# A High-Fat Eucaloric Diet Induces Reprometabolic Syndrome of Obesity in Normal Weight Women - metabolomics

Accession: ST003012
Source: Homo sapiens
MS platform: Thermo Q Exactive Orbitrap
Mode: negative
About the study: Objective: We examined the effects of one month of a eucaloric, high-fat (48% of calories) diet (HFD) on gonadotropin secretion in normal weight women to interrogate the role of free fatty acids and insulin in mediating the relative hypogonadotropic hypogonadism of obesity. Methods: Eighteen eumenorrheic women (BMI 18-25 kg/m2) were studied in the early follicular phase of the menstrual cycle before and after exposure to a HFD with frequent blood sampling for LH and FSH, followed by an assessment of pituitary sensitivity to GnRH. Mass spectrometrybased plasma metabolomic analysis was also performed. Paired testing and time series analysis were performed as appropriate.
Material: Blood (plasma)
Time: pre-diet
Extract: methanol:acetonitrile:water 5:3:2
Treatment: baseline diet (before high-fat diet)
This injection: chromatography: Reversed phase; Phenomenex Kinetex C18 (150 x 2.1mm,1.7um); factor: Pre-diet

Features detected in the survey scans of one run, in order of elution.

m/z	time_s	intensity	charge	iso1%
121.003	174	1.3e5	-	-
217.073	174	1.3e5	-	-
106.069	174	1.2e5	-	-
182.950	174	1.2e5	-	-
149.054	174	1.2e5	-	-
123.038	174	1.2e5	-	-
277.185	174	1.1e5	-	-
137.082	174	1.1e5	-	-
213.097	174	9.6e4	-	-
224.069	174	8.8e4	-	-
587.340	174	8.6e4	-	-
309.175	174	8.6e4	-	-
124.014	176	2.7e5	-	-
162.030	176	1.3e5	-	-
102.008	176	1.0e5	-	-
106.045	176	9.5e4	-	-
94.979	176	9.1e4	-	-
125.034	176	3.0e5	-	-
108.032	176	1.3e5	-	-
135.944	176	2.7e5	-	-
84.019	176	1.7e5	-	-
141.029	176	1.1e5	-	-
94.028	177	1.1e5	-	-
145.038	177	1.0e5	-	-
101.034	177	9.2e4	-	-
176.046	177	1.6e5	-	-
238.110	177	8.5e4	-	-
323.221	177	4.0e5	-	-
116.933	177	2.7e5	-	-
230.105	177	2.6e5	-	-
158.975	177	1.9e5	-	-
226.073	177	1.7e5	-	-
137.939	177	1.5e5	-	-
417.341	178	4.1e5	1	29
807.603	178	3.1e5	1	59
374.281	178	2.8e5	-	-
320.271	178	2.2e5	-	-
353.281	178	2.2e5	-	-
495.318	178	2.1e5	-	-
663.506	178	2.1e5	-	-
194.049	178	2.1e5	-	-
65.171	178	1.8e5	-	-
65.059	178	1.7e5	-	-
116.961	178	1.2e5	-	-
339.266	178	1.1e5	-	-
256.132	178	1.0e5	-	-
236.094	178	9.4e4	-	-
367.297	178	1.6e5	-	-
269.249	178	1.5e5	-	-
213.078	178	1.2e5	-	-
717.527	178	1.0e5	-	-
794.572	178	2.6e5	1	52
559.471	178	2.4e5	-	-
299.259	178	1.2e5	-	-
185.027	178	1.2e5	-	-
131.009	179	2.0e5	-	-
748.529	179	1.1e5	-	-
134.054	179	3.6e5	-	-
193.072	179	2.2e5	-	-
174.086	179	1.9e5	-	-
154.061	179	1.8e5	-	-
77.013	179	1.3e5	-	-
689.522	179	1.1e5	-	-
67.950	180	4.2e5	-	-
585.488	180	3.8e5	1	49
521.334	180	2.8e5	-	-
341.270	180	2.5e5	-	-
833.620	180	2.3e5	1	70
443.357	180	1.7e5	-	-
317.226	180	1.6e5	-	-
68.062	180	1.5e5	-	-
67.950	180	1.4e5	-	-
509.362	180	1.2e5	-	-
309.175	180	8.3e4	-	-
201.078	180	4.2e5	-	-
224.094	180	4.1e5	-	-
176.057	180	3.8e5	-	-
278.116	180	3.7e5	-	-
228.089	180	3.7e5	-	-
215.105	180	3.6e5	-	-
173.057	180	3.3e5	-	-
135.055	180	3.1e5	-	-
255.100	180	3.0e5	-	-
195.067	180	2.8e5	-	-
189.089	180	2.7e5	-	-
312.172	180	2.7e5	-	-
218.104	180	2.6e5	-	-
179.057	180	2.6e5	-	-
282.111	180	2.6e5	-	-
291.111	180	2.4e5	-	-
307.143	180	2.3e5	-	-
415.308	180	2.2e5	-	-
276.100	180	2.0e5	-	-
199.062	180	2.0e5	-	-
379.297	180	2.0e5	-	-
212.057	180	2.0e5	-	-
346.286	180	1.9e5	-	-
229.121	180	1.9e5	-	-
217.084	180	1.9e5	-	-
208.062	180	1.9e5	-	-
267.111	180	1.9e5	-	-
232.084	180	1.8e5	-	-
179.093	180	1.8e5	-	-
263.105	180	1.7e5	-	-
332.138	180	1.7e5	-	-
267.100	180	1.7e5	-	-
418.308	180	1.7e5	-	-
214.084	180	1.7e5	-	-
162.086	180	1.5e5	-	-
294.111	180	1.5e5	-	-
192.088	180	1.5e5	-	-
340.204	180	1.5e5	-	-
265.121	180	1.5e5	-	-
290.116	180	1.4e5	-	-
172.051	180	1.4e5	-	-
217.073	180	1.4e5	-	-
239.069	180	1.4e5	-	-
209.058	180	1.3e5	-	-
224.069	180	1.2e5	-	-
317.127	180	1.2e5	-	-
185.070	180	1.2e5	-	-
154.040	180	1.1e5	-	-
280.095	180	1.0e5	-	-
344.138	180	1.0e5	-	-
73.028	180	9.0e4	-	-
308.127	180	8.9e4	-	-
313.079	180	7.9e4	-	-
160.051	180	4.4e5	-	-
251.105	180	3.9e5	-	-
243.100	180	3.7e5	-	-
293.127	180	3.2e5	-	-
363.252	180	3.0e5	-	-
241.084	180	3.0e5	-	-
305.127	180	2.8e5	-	-
242.116	180	2.8e5	-	-
250.085	180	2.7e5	-	-
242.176	180	2.5e5	-	-
253.121	180	2.4e5	-	-
249.089	180	2.3e5	-	-
257.116	180	2.2e5	-	-
152.045	180	2.2e5	-	-
231.100	180	2.0e5	-	-
400.297	180	2.0e5	-	-
242.105	180	1.9e5	-	-
449.364	180	1.5e5	-	-
203.057	180	1.4e5	-	-
319.143	180	1.3e5	-	-
256.095	180	1.2e5	-	-
145.038	180	9.6e4	-	-
185.066	180	9.5e4	-	-
84.008	181	3.5e5	-	-
349.236	181	3.2e5	-	-
551.363	181	1.4e5	-	-
298.156	181	1.0e5	-	-
580.361	181	1.2e5	-	-
591.464	181	9.5e4	-	-
128.024	181	6.7e4	-	-
451.325	182	1.3e5	-	-
375.269	182	1.1e5	-	-
293.179	182	9.3e4	-	-
279.233	182	9.0e4	-	-
672.353	182	8.0e4	-	-
97.328	182	7.1e4	-	-
143.070	182	6.0e4	-	-
116.923	182	4.4e5	-	-
389.283	182	1.6e5	-	-
216.052	182	8.9e4	-	-
128.009	182	8.0e4	-	-
922.491	182	7.7e4	-	-
267.233	183	1.4e5	-	-
389.331	183	1.2e5	-	-
521.389	183	7.5e4	-	-
246.100	183	7.9e4	-	-
116.941	183	7.8e4	-	-
83.000	183	7.2e4	-	-
702.597	183	1.4e5	-	-
852.568	183	8.8e4	-	-
309.174	183	7.0e4	-	-
83.026	184	8.5e4	-	-
94.979	184	1.0e5	-	-
238.110	184	7.5e4	-	-
106.051	184	7.4e4	-	-
140.024	184	7.2e4	-	-
866.583	185	1.3e5	-	-
365.219	185	1.1e5	-	-
116.962	185	1.1e5	-	-
375.319	185	1.0e5	-	-
688.582	185	9.1e4	-	-
190.109	185	7.6e4	-	-
139.061	185	1.2e5	-	-
701.539	185	1.1e5	-	-
153.029	185	9.9e4	-	-
617.482	185	8.5e4	-	-
175.025	185	6.9e4	-	-
175.081	185	6.7e4	-	-
139.014	185	6.6e4	-	-
117.028	185	7.4e4	-	-
116.914	185	7.1e4	-	-
119.035	186	4.2e5	-	-
106.029	186	8.4e4	-	-
211.081	186	8.0e4	-	-
106.047	186	6.6e4	-	-
116.936	186	6.4e4	-	-
493.390	186	9.1e4	-	-
341.270	186	8.2e4	-	-
115.075	186	7.9e4	-	-
922.491	186	7.6e4	-	-
298.157	186	7.4e4	-	-
309.122	186	7.4e4	-	-
315.254	186	6.1e4	-	-
317.127	186	8.6e4	-	-
344.138	186	8.0e4	-	-
449.364	186	7.6e4	-	-
124.058	186	7.6e4	-	-
212.077	186	6.9e4	-	-
599.545	187	1.1e5	-	-
159.999	187	8.6e4	-	-
93.019	187	8.2e4	-	-
539.432	187	6.9e4	-	-
389.289	188	8.1e4	-	-
207.088	188	7.8e4	-	-
116.923	188	4.4e5	-	-
141.029	188	1.2e5	-	-
785.671	188	1.1e5	-	-
111.038	188	8.0e4	-	-
87.839	188	6.2e4	-	-
148.070	189	2.3e5	-	-
425.364	189	2.2e5	-	-
215.068	189	1.9e5	-	-
296.127	189	1.2e5	-	-
160.087	189	1.1e5	-	-
258.100	189	1.0e5	-	-
323.138	189	9.3e4	-	-
163.098	189	9.1e4	-	-
190.109	189	8.9e4	-	-
228.108	189	8.6e4	-	-
309.175	189	8.3e4	-	-
238.110	189	8.3e4	-	-
213.097	189	6.7e4	-	-
248.080	189	1.0e5	-	-
259.095	189	9.0e4	-	-
132.030	189	8.0e4	-	-
107.046	189	6.8e4	-	-
106.045	189	1.0e5	-	-
96.044	189	8.6e4	-	-
117.027	189	7.7e4	-	-
216.052	189	7.1e4	-	-
366.268	189	6.3e4	-	-
168.077	189	6.2e4	-	-
178.081	189	6.0e4	-	-
163.025	190	9.7e4	-	-
238.093	190	8.7e4	-	-
204.052	190	7.7e4	-	-
876.577	190	7.5e4	-	-
148.087	190	7.4e4	-	-
189.097	190	7.4e4	-	-
94.028	190	1.2e5	-	-
245.116	190	9.9e4	-	-
318.122	190	9.1e4	-	-
211.081	190	8.3e4	-	-
273.111	190	6.0e4	-	-
133.943	190	1.2e5	-	-
599.545	191	2.6e5	-	-
886.554	191	2.0e5	-	-
598.371	191	1.6e5	-	-
417.323	191	1.5e5	-	-
779.572	191	1.3e5	1	55
535.406	191	1.2e5	-	-
315.254	191	1.0e5	-	-
185.027	191	9.5e4	-	-
521.390	191	8.8e4	-	-
672.353	191	8.5e4	-	-
241.217	191	8.5e4	-	-
922.492	191	7.4e4	-	-
157.122	191	6.6e4	-	-
119.035	191	4.4e5	-	-
98.035	191	3.4e5	-	-
285.083	191	1.2e5	-	-
84.021	191	1.2e5	-	-
101.034	191	1.0e5	-	-
213.097	191	9.1e4	-	-
126.066	191	8.2e4	-	-
151.070	192	8.4e4	-	-
585.529	192	8.0e4	-	-
239.069	192	7.8e4	-	-
100.925	192	5.5e4	-	-
116.923	192	4.1e5	-	-
295.264	192	3.5e5	-	-
116.941	192	9.4e4	-	-
688.582	192	8.6e4	-	-
418.344	192	8.2e4	-	-
329.270	192	8.2e4	-	-
112.014	192	7.0e4	-	-
167.057	192	6.0e4	-	-
671.351	193	1.6e5	-	-
134.046	193	1.6e5	-	-
265.121	193	1.4e5	-	-
256.132	193	1.1e5	-	-
147.075	193	1.0e5	-	-
317.127	193	1.0e5	-	-
116.934	193	9.5e4	-	-
296.127	193	8.5e4	-	-
175.025	193	7.7e4	-	-
717.528	193	7.0e4	-	-
160.937	193	6.5e4	-	-
73.028	193	6.9e4	-	-
116.914	194	6.6e4	-	-
148.014	194	8.0e4	-	-
106.028	194	1.2e5	-	-
593.479	194	9.8e4	-	-
94.979	194	8.7e4	-	-
159.050	194	8.3e4	-	-
139.014	194	7.7e4	-	-
163.098	194	6.5e4	-	-
201.097	194	1.3e5	-	-
890.592	194	1.3e5	-	-
128.009	194	9.5e4	-	-
140.024	194	8.3e4	-	-
133.943	194	8.2e4	-	-
157.122	196	6.2e4	-	-
91.012	196	9.2e4	-	-
96.019	196	7.7e4	-	-
116.924	196	3.2e5	-	-
107.046	196	8.2e4	-	-
205.966	196	8.1e4	-	-
213.053	196	7.4e4	-	-
277.184	196	6.9e4	-	-
240.108	196	6.3e4	-	-
346.154	197	6.8e4	-	-
176.065	197	8.5e4	-	-
96.044	197	7.9e4	-	-
150.049	197	7.4e4	-	-
124.058	197	6.0e4	-	-
216.052	197	7.1e4	-	-
238.110	198	7.3e4	-	-
295.264	198	9.6e4	-	-
583.257	198	1.9e5	-	-
190.109	198	1.0e5	-	-
688.582	198	7.9e4	-	-
551.363	198	6.9e4	-	-
254.080	198	6.1e4	-	-
298.157	198	5.1e4	-	-
185.066	199	1.2e5	-	-
117.931	199	9.1e4	-	-
593.479	199	8.6e4	-	-
83.000	199	8.1e4	-	-
189.097	199	5.8e4	-	-
835.532	199	7.7e4	-	-
231.088	199	5.4e4	-	-
887.558	200	5.6e4	-	-
106.069	200	1.7e5	-	-
168.077	200	7.2e4	-	-
76.986	201	1.0e5	-	-
153.030	201	9.7e4	-	-
207.088	201	8.7e4	-	-
149.035	201	6.5e4	-	-
130.027	201	8.4e4	-	-
204.052	201	8.3e4	-	-
116.923	202	3.0e5	-	-
100.039	202	2.1e5	-	-
137.054	202	1.0e5	-	-
101.034	202	7.6e4	-	-
246.100	202	1.2e5	-	-
256.095	202	1.1e5	-	-
175.081	202	7.9e4	-	-
551.363	202	7.8e4	-	-
277.185	202	7.5e4	-	-
131.043	202	3.3e5	-	-
121.059	202	2.7e5	-	-
137.082	202	1.2e5	-	-
106.047	202	9.0e4	-	-
112.014	202	8.3e4	-	-
161.010	202	8.2e4	-	-
205.966	202	7.3e4	-	-
133.944	202	6.9e4	-	-
175.073	202	6.8e4	-	-
305.127	203	3.1e5	-	-
332.138	203	2.0e5	-	-
162.086	203	9.9e4	-	-
159.050	203	9.9e4	-	-
117.931	203	8.0e4	-	-
253.217	203	7.5e4	-	-
535.408	203	7.5e4	-	-
785.671	203	7.1e4	-	-
139.014	203	6.9e4	-	-
593.479	203	1.6e5	-	-
259.095	203	9.8e4	-	-
206.076	203	8.8e4	-	-
167.057	203	6.8e4	-	-
273.111	203	6.4e4	-	-
295.143	204	8.4e4	-	-
200.077	204	7.7e4	-	-
107.011	204	1.0e5	-	-
79.029	204	2.7e5	-	-
268.095	204	1.5e5	-	-
244.084	204	1.3e5	-	-
148.087	204	9.2e4	-	-
334.154	204	9.1e4	-	-
160.087	204	7.7e4	-	-
183.042	204	7.2e4	-	-
